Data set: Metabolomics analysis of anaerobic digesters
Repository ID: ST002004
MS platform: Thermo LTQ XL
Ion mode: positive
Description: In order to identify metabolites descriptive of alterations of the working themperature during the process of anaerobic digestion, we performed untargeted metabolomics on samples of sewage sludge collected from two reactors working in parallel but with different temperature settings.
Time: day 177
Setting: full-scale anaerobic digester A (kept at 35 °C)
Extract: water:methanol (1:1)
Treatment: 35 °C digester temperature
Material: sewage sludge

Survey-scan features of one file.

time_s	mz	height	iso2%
838	80.993	1.7e4	-
838	218.943	1.3e4	-
838	200.996	1.2e4	-
838	98.000	1.1e4	-
838	567.328	9.6e3	-
838	109.076	8.3e3	-
839	164.107	7.5e4	-
839	200.019	3.4e4	-
839	166.114	2.2e4	-
839	124.087	1.9e4	-
839	303.068	1.6e4	-
840	104.107	1.4e4	-
840	157.975	7.3e3	-
840	223.009	7.1e3	-
842	178.125	4.0e4	-
842	98.975	3.7e4	-
842	77.071	1.5e4	-
843	165.109	2.8e5	-
843	98.975	2.8e4	-
843	261.130	7.5e3	-
843	269.100	8.8e3	-
844	130.158	1.3e5	-
844	164.106	7.3e4	-
844	112.895	1.8e4	-
844	256.939	1.5e4	-
844	256.948	1.5e4	-
844	207.159	1.3e4	-
844	83.060	1.0e4	-
844	243.287	9.2e3	-
844	155.154	8.1e3	-
845	120.966	1.3e5	-
845	309.099	1.6e4	-
845	420.970	1.5e4	-
845	114.091	1.3e4	-
845	306.263	8.2e3	-
846	131.118	1.7e4	-
846	202.969	7.9e3	-
847	114.893	7.6e3	-
848	286.107	1.2e4	-
848	223.010	9.3e3	-
849	199.982	8.0e3	-
850	267.172	7.4e3	-
851	104.992	5.0e4	-
851	168.123	9.5e3	-
851	289.113	9.4e3	-
851	164.120	1.1e4	-
851	356.472	1.1e4	-
851	117.113	8.2e3	-
851	200.063	8.0e3	-
852	286.121	1.6e4	-
852	212.087	9.4e3	-
852	269.100	8.6e3	-
853	158.012	2.3e5	-
853	180.978	2.3e5	-
853	105.042	3.3e4	-
853	200.018	3.0e4	-
853	124.094	2.6e4	-
853	146.094	2.0e4	-
853	288.117	1.7e4	-
853	164.140	1.7e4	-
853	200.996	1.1e4	-
853	185.021	1.1e4	-
853	139.989	1.0e4	-
853	301.984	1.0e4	-
853	512.930	1.0e4	-
854	223.009	1.0e4	-
854	320.095	7.1e3	-
855	199.001	2.2e4	-
855	146.980	1.2e4	-
855	261.131	1.2e4	-
855	261.047	9.3e3	-
855	163.132	8.5e3	-
856	177.006	1.3e4	-
856	124.024	9.7e3	-
856	464.306	9.1e3	-
857	200.017	3.4e4	-
857	326.067	2.2e4	-
857	220.021	2.1e4	-
857	455.347	1.1e4	-
857	59.067	7.7e3	-
858	176.139	2.7e4	-
858	305.087	9.5e3	-
858	167.048	8.5e3	-
859	184.045	1.0e5	19
859	183.061	4.7e4	-
859	201.072	1.4e4	-
859	567.328	1.3e4	-
859	358.368	1.0e4	-
859	202.056	3.0e4	-
859	325.073	2.4e4	-
859	104.107	1.7e4	-
859	200.042	1.5e4	-
859	142.034	1.2e4	-
859	199.180	1.1e4	-
859	155.154	1.0e4	-
859	194.543	1.0e4	-
859	69.044	9.5e3	-
859	302.305	8.8e3	-
859	193.142	7.7e3	-
860	301.008	2.2e4	-
860	175.118	2.0e4	-
860	146.093	2.0e4	-
860	322.990	1.1e4	-
860	200.010	1.1e4	-
860	300.024	1.0e4	-
860	157.999	9.3e3	-
860	98.965	7.7e3	-
861	165.050	5.1e4	-
861	267.172	1.3e4	-
861	164.123	9.4e3	-
861	165.965	8.4e3	-
862	282.013	3.0e4	-
862	203.032	7.5e3	-
863	158.012	2.5e5	-
863	118.086	3.2e4	-
863	192.052	1.1e4	-
863	218.943	9.2e3	-
863	59.053	8.0e3	-
864	268.098	2.4e4	-
865	105.042	2.8e4	-
865	139.990	1.5e4	-
865	240.986	8.7e3	-
865	257.968	8.6e3	-
866	61.047	1.4e4	-
867	100.112	7.9e3	-
868	212.086	8.8e3	-
869	82.026	1.3e4	-
870	256.939	1.4e4	-
870	222.026	1.1e4	-
870	415.957	1.0e4	-
870	325.068	9.3e3	-
871	240.016	1.9e4	-
871	324.061	1.0e4	-
871	436.254	7.5e3	-
872	200.026	3.9e4	-
872	200.013	2.0e4	-
872	309.099	1.5e4	-
872	200.009	1.3e4	-
873	158.012	2.9e5	-
873	98.975	5.3e4	-
873	200.042	2.5e4	-
873	177.006	1.5e4	-
873	166.113	1.5e4	-
873	496.956	1.4e4	-
873	436.944	1.3e4	-
873	180.987	1.0e4	-
873	181.980	1.0e4	-
874	77.071	2.0e4	-
874	242.087	1.7e4	-
874	158.980	1.1e4	-
874	98.965	9.8e3	-
874	200.996	8.0e3	-
875	141.005	2.4e4	-
875	90.525	2.2e4	-
876	377.007	4.4e4	-
876	474.974	3.0e4	-
876	572.942	1.9e4	-
876	320.978	1.6e4	-
876	200.036	1.1e4	-
876	219.012	9.9e3	-
876	164.127	8.1e3	-
876	83.060	7.9e3	-
877	165.109	2.6e5	-
877	180.978	2.0e5	-
877	98.975	6.7e4	-
877	358.012	3.0e4	-
877	200.010	1.3e4	-
877	251.044	1.2e4	-
877	243.287	1.2e4	-
877	86.517	1.0e4	-
878	414.953	7.1e4	-
878	200.019	4.2e4	-
878	317.989	2.9e4	-
878	202.027	2.3e4	-
878	164.096	1.2e4	-
878	164.125	1.2e4	-
879	260.044	1.7e5	-
879	316.001	6.5e4	-
879	200.018	5.5e4	-
879	217.049	5.3e4	-
879	307.488	2.6e4	-
879	241.528	2.2e4	-
879	118.086	2.1e4	-
879	356.472	2.1e4	-
879	202.019	2.0e4	-
879	256.946	1.8e4	-
879	199.941	1.7e4	-
879	213.934	1.7e4	-
879	223.010	1.2e4	-
879	197.960	1.1e4	-
880	199.039	3.8e5	-
880	241.049	5.5e4	-
880	164.102	2.8e4	-
880	166.114	2.0e4	-
880	164.099	1.9e4	-
880	164.120	1.7e4	-
880	512.930	1.2e4	-
880	259.060	1.1e4	-
880	355.944	9.4e3	-
881	339.971	1.1e4	-
882	165.109	2.9e5	-
882	204.015	7.3e4	-
882	98.975	4.9e4	-
882	298.994	3.0e4	-
882	191.022	2.0e4	-
882	159.999	2.0e4	-
882	301.984	2.0e4	-
882	257.968	1.8e4	-
882	105.042	1.4e4	-
882	177.007	1.3e4	-
882	299.987	1.1e4	-
882	411.322	9.6e3	-
882	473.991	7.6e3	-
882	166.106	1.9e5	-
882	164.117	3.4e4	-
882	218.996	3.2e4	-
882	158.984	3.1e4	-
882	158.986	2.8e4	-
882	164.049	2.4e4	-
882	218.974	1.9e4	-
882	201.020	1.7e4	-
882	496.956	1.6e4	-
882	260.957	1.6e4	-
882	146.099	1.4e4	-
882	232.929	1.0e4	-
882	167.964	8.6e3	-
882	452.919	8.3e3	-
883	104.992	2.7e4	-
883	261.047	2.2e4	-
883	198.483	1.3e4	-
883	320.523	1.2e4	-
883	222.026	1.2e4	-
883	330.897	8.9e3	-
884	256.964	2.9e5	-
884	165.109	2.8e5	-
884	180.978	2.1e5	-
884	354.941	1.1e5	-
884	81.520	3.2e4	-
884	107.031	2.0e4	-
884	200.105	1.7e4	-
884	118.086	1.7e4	-
884	480.280	1.0e4	-
886	114.091	1.7e4	-
887	420.280	9.8e3	-
888	277.477	2.8e4	-
888	256.951	2.3e4	-
888	143.994	1.5e4	-
888	262.042	1.3e4	-
888	290.512	1.1e4	-
888	309.098	7.8e3	-
889	147.112	1.1e4	-
889	546.400	1.0e4	-
889	391.225	9.3e3	-
890	239.106	1.3e4	-
890	124.087	8.9e3	-
890	165.109	2.4e5	-
890	200.028	4.7e4	-
890	183.047	3.6e4	-
890	356.473	1.8e4	-
890	192.052	1.2e4	-
890	200.009	1.2e4	-
890	288.117	9.9e3	-
890	98.964	7.4e3	-
891	98.975	4.0e4	-
891	306.264	9.8e3	-
891	326.067	9.7e3	-
891	365.969	9.3e3	-
891	158.980	7.4e3	-
892	200.019	4.1e4	-
892	436.944	1.4e4	-
892	356.939	1.3e4	-
892	194.541	8.5e3	-
893	81.987	5.8e4	-
893	157.996	9.7e3	-
893	251.043	7.2e3	-
894	167.110	1.1e4	-
895	146.099	1.3e4	-
895	193.143	1.0e4	-
895	130.058	9.8e3	-
896	104.992	2.1e4	-
896	105.042	1.9e4	-
896	507.328	1.7e4	-
896	157.999	1.6e4	-
896	102.033	1.4e4	-
896	164.098	1.1e4	-
896	166.116	9.7e3	-
896	157.975	8.0e3	-
897	164.106	6.1e4	-
897	164.114	5.9e4	-
897	204.141	1.1e4	-
897	168.123	1.0e4	-
897	257.976	8.0e3	-
897	261.130	7.3e3	-
897	109.076	7.2e3	-
898	117.113	1.4e4	-
898	158.002	1.3e4	-
898	219.013	8.7e3	-
898	59.047	8.0e3	-
898	74.096	9.9e4	-
898	98.975	4.2e4	-
898	118.086	2.2e4	-
898	257.967	1.7e4	-
898	185.021	1.4e4	-
898	218.974	1.1e4	-
898	199.180	1.1e4	-
898	131.162	1.0e4	-
898	258.972	8.6e3	-
898	611.355	7.5e3	-
899	158.012	3.4e5	-
899	114.091	1.3e4	-
900	196.954	1.4e4	-
900	107.031	1.2e4	-
901	165.109	2.8e5	-
901	200.019	5.9e4	-
901	286.120	1.1e4	-
901	200.035	1.0e4	-
901	212.087	8.8e3	-
902	139.990	1.7e4	-
902	200.032	1.7e4	-
902	208.557	1.4e4	-
902	496.957	1.3e4	-
902	219.013	1.1e4	-
902	302.305	1.0e4	-
902	98.000	1.0e4	-
902	268.103	9.9e3	-
903	325.071	1.4e4	-
904	158.985	1.7e4	-
905	112.895	1.3e4	-
906	200.027	4.9e4	-
906	200.028	3.4e4	-
906	104.107	1.3e4	-
906	222.026	1.2e4	-
906	339.971	1.2e4	-
906	262.042	1.1e4	-
906	228.001	1.1e4	-
906	200.063	9.7e3	-
906	356.940	8.7e3	-
906	473.990	7.5e3	-
906	200.042	2.0e4	-
906	480.279	9.5e3	-
906	146.099	9.3e3	-
906	223.005	8.3e3	-
906	86.517	7.7e3	-
907	139.990	1.2e4	-
908	88.075	1.4e5	-
908	164.140	1.6e4	-
908	81.520	1.4e4	-
909	74.096	1.3e5	-
910	165.109	2.5e5	-
910	199.982	1.3e4	-
910	320.523	1.1e4	-
910	258.971	1.1e4	-
910	376.022	1.0e4	-
910	192.544	9.2e3	-
910	391.224	8.7e3	-
910	207.488	8.3e3	-
910	158.992	7.9e3	-
911	158.985	2.0e4	-
911	277.477	1.9e4	-
911	197.955	1.5e4	-
911	256.939	1.4e4	-
911	202.056	1.2e4	-
911	330.897	1.1e4	-
911	155.154	1.0e4	-
911	157.997	7.2e3	-
911	193.142	7.2e3	-
912	146.094	1.9e4	-
912	455.347	1.3e4	-
912	207.159	1.0e4	-
912	181.031	9.8e3	-
912	452.918	8.6e3	-
913	200.019	3.7e4	-
913	223.010	1.7e4	-
913	153.090	1.0e4	-
913	181.980	8.5e3	-
913	546.400	8.5e3	-
914	198.950	2.1e4	-
914	200.042	2.0e4	-
914	325.073	1.3e4	-
914	200.007	9.4e3	-
914	197.960	9.3e3	-
914	158.001	8.4e3	-
914	287.116	6.9e4	-
914	104.992	2.5e4	-
914	255.989	2.3e4	-
914	256.955	9.2e3	-
914	199.180	8.3e3	-
915	455.347	1.6e4	-
915	239.106	1.1e4	-
915	139.991	1.0e4	-
915	512.930	8.2e3	-
916	139.999	1.3e4	-
916	150.094	8.7e3	-
917	204.141	1.1e4	-
917	228.493	1.0e4	-
917	288.117	9.0e3	-
918	274.274	8.9e3	-
918	163.133	8.2e3	-
919	256.952	1.7e4	-
919	325.072	1.3e4	-
